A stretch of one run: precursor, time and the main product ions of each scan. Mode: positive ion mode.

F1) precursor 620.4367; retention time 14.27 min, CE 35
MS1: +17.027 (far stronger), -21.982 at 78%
m_z = [85.101,87.044,89.060,133.086,227.200,233.190,239.149,253.794,300.706,315.903,421.007,441.236,603.409,620.440]
rel_int = [0.225,0.239,0.400,0.405,0.281,0.281,0.317,0.226,0.213,0.197,0.226,0.226,0.342,1.000]

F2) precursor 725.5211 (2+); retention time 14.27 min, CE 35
m_z = [133.086,164.948,173.461,175.287,177.112,196.565,199.125,221.138,224.296,229.652,288.253,353.122,443.526,596.573,617.066,646.918,717.507,916.562,917.568,1261.935,1297.698]
rel_int = [0.640,0.087,1.000,0.066,0.296,0.089,0.102,0.095,0.069,0.098,0.071,0.099,0.088,0.090,0.080,0.096,0.109,0.115,0.107,0.094,0.086]

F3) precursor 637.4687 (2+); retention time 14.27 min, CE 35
m_z = [115.373,133.086,173.457,173.467,187.079,190.066,298.785,299.062,315.320,568.087,639.561,639.661,731.150,828.072,1176.743]
rel_int = [0.099,0.123,1.000,0.454,0.119,0.113,0.136,0.228,0.150,0.143,0.223,0.242,0.129,0.153,0.148]

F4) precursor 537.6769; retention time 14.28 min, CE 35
m_z = [77.986,89.060,117.915,268.327,281.294,282.279,299.306]
rel_int = [0.073,0.193,0.081,0.083,0.265,1.000,0.227]

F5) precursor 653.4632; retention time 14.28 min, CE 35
m_z = [89.051,89.060,133.086,155.133,320.383,336.943,423.108,431.890,456.699,463.290,585.741]
rel_int = [0.473,1.000,0.702,0.440,0.511,0.477,0.464,0.472,0.494,0.620,0.509]

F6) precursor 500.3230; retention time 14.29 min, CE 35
m_z = [89.060,133.086,206.005,210.041,233.174,360.973,473.441,482.312,500.323]
rel_int = [0.204,0.137,0.101,0.093,0.124,0.110,0.126,0.184,1.000]

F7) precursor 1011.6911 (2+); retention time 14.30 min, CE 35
m_z = [168.912,169.237,173.456,173.465,189.477,193.416,202.473,226.411,233.138,240.732,243.112,273.599,314.819,352.729,495.322,555.533,566.441,577.289,590.280,593.250,614.487,633.610,681.478,825.999,1919.793]
rel_int = [0.154,0.235,0.438,1.000,0.207,0.204,0.194,0.245,0.244,0.188,0.216,0.213,0.242,0.203,0.200,0.205,0.226,0.219,0.226,0.225,0.239,0.211,0.213,0.222,0.422]

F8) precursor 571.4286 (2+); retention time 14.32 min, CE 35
m_z = [107.464,115.252,115.790,122.134,127.260,133.086,134.089,144.603,151.027,173.457,173.467,177.112,178.083,221.138,222.385,249.270,269.101,280.667,371.227,372.231,373.233,410.220,539.606,555.436,573.364]
rel_int = [0.111,0.118,0.131,0.124,0.126,0.993,0.200,0.130,0.169,1.000,0.495,0.372,0.156,0.309,0.163,0.201,0.188,0.185,0.433,0.265,0.317,0.175,0.179,0.672,0.866]

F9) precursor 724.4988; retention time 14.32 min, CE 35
m_z = [89.060,101.094,154.004,221.139,325.338,374.213,491.942,504.959,697.466]
rel_int = [0.940,0.886,0.895,0.906,0.975,0.862,0.850,1.000,0.840]

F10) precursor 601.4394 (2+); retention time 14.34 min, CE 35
m_z = [124.153,126.119,133.086,134.089,147.333,147.343,147.352,147.362,147.371,147.382,150.287,151.615,153.635,168.348,173.460,173.857,177.112,207.550,263.712,388.291,416.255,430.472,481.808,878.668]
rel_int = [0.103,0.101,0.537,0.132,0.132,0.120,0.382,0.363,0.201,0.154,0.124,0.121,0.106,0.144,1.000,0.146,0.278,0.121,0.145,0.146,0.160,0.158,0.147,0.155]

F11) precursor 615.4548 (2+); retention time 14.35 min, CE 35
m_z = [123.713,133.086,134.089,173.457,173.467,177.112,188.011,192.837,195.772,198.414,233.531,253.371,421.560,464.573,491.384,534.115,596.646,617.409,617.580,629.003,656.098]
rel_int = [0.129,0.417,0.172,1.000,0.466,0.174,0.147,0.157,0.154,0.134,0.145,0.164,0.187,0.177,0.190,0.181,0.191,0.636,0.252,0.169,0.227]

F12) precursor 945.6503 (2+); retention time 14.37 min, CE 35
m_z = [155.099,173.454,173.463,179.881,184.861,199.668,201.785,346.480,371.849,382.974,456.456,718.040,740.928,910.589,1487.953]
rel_int = [0.076,0.199,1.000,0.074,0.064,0.079,0.067,0.075,0.077,0.081,0.079,0.097,0.093,0.105,0.101]

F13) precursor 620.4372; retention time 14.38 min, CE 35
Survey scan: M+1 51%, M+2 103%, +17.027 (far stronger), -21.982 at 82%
m_z = [80.948,89.060,110.129,121.065,128.838,133.086,165.091,177.112,223.972,233.190,277.217,278.055,315.715,341.335,474.483,603.412,620.440]
rel_int = [0.215,0.446,0.168,0.161,0.180,0.531,0.185,0.245,0.163,0.369,0.478,0.158,0.183,0.167,0.209,0.463,1.000]

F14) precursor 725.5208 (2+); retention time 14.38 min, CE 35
m_z = [129.361,129.708,133.086,147.793,173.459,173.468,204.173,211.234,244.062,276.022,289.641,332.293,333.775,379.467,727.680,926.904,1399.982]
rel_int = [0.063,0.061,0.174,0.074,1.000,0.193,0.080,0.081,0.082,0.082,0.090,0.100,0.091,0.098,0.253,0.098,0.110]

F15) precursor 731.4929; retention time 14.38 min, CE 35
m_z = [89.060,132.959,133.086,144.169,258.966,262.028,515.134,648.951]
rel_int = [1.000,0.450,0.604,0.460,0.453,0.515,0.445,0.468]

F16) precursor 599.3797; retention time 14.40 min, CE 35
m_z = [82.945,89.059,133.086,177.112,204.021,293.097,390.844,398.183]
rel_int = [0.289,1.000,0.642,0.410,0.293,0.295,0.319,0.319]

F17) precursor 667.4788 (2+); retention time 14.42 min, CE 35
m_z = [133.085,141.333,142.230,173.459,175.290,192.123,221.355,322.816,349.511,353.791,375.686,389.735,446.133,554.305,669.608,954.170,1021.401,1166.434]
rel_int = [0.103,0.070,0.072,1.000,0.083,0.094,0.094,0.088,0.109,0.105,0.093,0.109,0.099,0.089,0.145,0.122,0.120,0.102]

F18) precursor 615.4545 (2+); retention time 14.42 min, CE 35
m_z = [121.798,133.085,143.788,146.976,173.454,173.463,233.536,263.338,286.827,307.083,368.906,604.033,617.408,617.466,617.585,661.825,995.427]
rel_int = [0.092,0.336,0.135,0.113,0.237,1.000,0.130,0.138,0.151,0.150,0.141,0.158,0.446,0.162,0.278,0.187,0.175]

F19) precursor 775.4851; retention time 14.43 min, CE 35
m_z = [89.060,91.050,93.992,102.002,102.894,102.952,111.091,133.086,134.986,168.983,213.871,363.765,465.807]
rel_int = [0.385,0.334,0.361,0.333,0.292,0.377,1.000,0.554,0.459,0.528,0.575,0.645,0.582]

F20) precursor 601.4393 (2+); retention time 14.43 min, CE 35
m_z = [111.974,119.453,125.903,131.141,131.623,133.086,142.500,145.347,147.337,147.345,147.355,147.365,147.375,147.386,148.052,161.814,173.457,173.466,177.112,190.416,213.490,231.168,314.969,416.259,470.715]
rel_int = [0.130,0.131,0.153,0.143,0.167,0.806,0.164,0.162,0.238,0.294,0.687,0.425,0.291,0.239,0.194,0.166,1.000,0.426,0.329,0.172,0.179,0.242,0.240,0.226,0.236]

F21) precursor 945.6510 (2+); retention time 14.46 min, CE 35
m_z = [157.373,162.031,165.979,167.432,173.456,173.466,175.925,185.483,186.500,186.510,193.386,219.680,221.443,223.095,342.195,629.452,788.106,813.437,880.372,897.663,1225.038,1236.740]
rel_int = [0.097,0.100,0.099,0.112,1.000,0.804,0.099,0.111,0.112,0.107,0.143,0.124,0.125,0.119,0.141,0.123,0.130,0.164,0.156,0.133,0.131,0.126]

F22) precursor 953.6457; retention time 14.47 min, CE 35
m_z = [98.043,110.960,126.054,126.954,133.086,144.963,179.053,246.041,464.422,503.071,528.154,590.337,646.216,700.640,762.649,839.131,912.248]
rel_int = [0.425,0.440,0.662,0.583,1.000,0.514,0.761,0.701,0.762,0.943,0.823,0.867,0.945,0.740,0.876,0.779,0.754]

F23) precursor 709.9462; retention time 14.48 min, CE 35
m_z = [87.044,89.060,121.065,126.152,133.087,227.202,249.745,290.188,325.927,327.079,383.144,384.148,439.206,440.210,495.270,496.274,520.890,551.333,552.336,556.067,608.399,664.462,665.462]
rel_int = [0.095,0.340,0.082,0.084,0.349,0.084,0.099,0.092,0.084,0.124,0.227,0.266,0.207,0.428,0.443,1.000,0.091,0.125,0.389,0.080,0.621,0.875,0.121]

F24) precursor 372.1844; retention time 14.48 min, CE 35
m_z = [67.029,67.095,73.028,101.896,106.065,133.086,147.065,204.814,283.262,292.231,372.185]
rel_int = [0.080,0.074,0.131,0.083,0.165,0.160,0.089,0.081,0.092,0.079,1.000]

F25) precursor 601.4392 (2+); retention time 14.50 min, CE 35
m_z = [130.309,133.086,140.888,160.322,173.459,177.112,191.980,201.005,221.139,263.173,266.413,276.266,354.205,378.381,417.259,421.338,428.165,451.486,458.595,468.034,505.744,657.430,681.090,712.791]
rel_int = [0.070,0.398,0.075,0.083,1.000,0.166,0.083,0.088,0.115,0.081,0.089,0.073,0.093,0.091,0.126,0.107,0.088,0.100,0.088,0.096,0.088,0.097,0.098,0.097]

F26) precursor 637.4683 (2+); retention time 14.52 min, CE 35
m_z = [114.543,115.968,133.086,140.604,173.460,206.315,260.478,269.130,362.771,388.541,400.684,404.826,414.906,470.526,569.364,573.746,604.539,628.021,639.662,735.403,986.066,1047.070]
rel_int = [0.070,0.076,0.201,0.090,1.000,0.115,0.093,0.100,0.122,0.111,0.108,0.135,0.133,0.126,0.147,0.111,0.258,0.117,0.292,0.119,0.116,0.112]

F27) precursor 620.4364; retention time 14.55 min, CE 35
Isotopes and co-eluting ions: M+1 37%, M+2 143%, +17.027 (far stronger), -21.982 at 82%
m_z = [89.059,120.943,133.051,133.086,227.201,233.190,272.334,277.216,460.775,484.074,541.960,603.410,620.440]
rel_int = [0.586,0.153,0.153,0.517,0.208,0.329,0.196,0.249,0.172,0.186,0.178,0.490,1.000]

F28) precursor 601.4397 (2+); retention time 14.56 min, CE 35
m_z = [120.065,121.157,131.008,133.086,134.089,152.164,159.415,173.455,173.463,173.789,177.112,178.115,190.733,196.068,221.138,223.216,260.763,327.318,370.371,397.764,417.260]
rel_int = [0.064,0.066,0.076,0.410,0.078,0.083,0.071,0.174,1.000,0.068,0.096,0.085,0.089,0.077,0.111,0.090,0.082,0.088,0.090,0.093,0.167]

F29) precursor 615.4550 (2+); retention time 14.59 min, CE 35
m_z = [114.410,114.991,122.692,130.535,133.085,133.331,164.417,173.454,173.464,196.108,198.782,299.596,327.169,446.619,617.405,617.577,634.853,882.902,1011.308]
rel_int = [0.059,0.063,0.067,0.078,0.145,0.071,0.086,0.331,1.000,0.084,0.078,0.086,0.094,0.109,0.248,0.132,0.097,0.103,0.121]

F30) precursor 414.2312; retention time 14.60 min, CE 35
m_z = [72.941,89.042,89.060,109.924,121.064,128.141,129.026,136.055,271.154,414.232]
rel_int = [0.104,0.116,0.184,0.104,0.143,0.109,0.092,0.103,0.173,1.000]

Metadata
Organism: Homo sapiens
Instrument: Obitrap ID-X Tribrid
Method: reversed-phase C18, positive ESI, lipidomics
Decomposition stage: Fresh
Time: 2-10 days (fresh, pre-placement)
Material: tibial bone
Clinical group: deceased body donor
Study: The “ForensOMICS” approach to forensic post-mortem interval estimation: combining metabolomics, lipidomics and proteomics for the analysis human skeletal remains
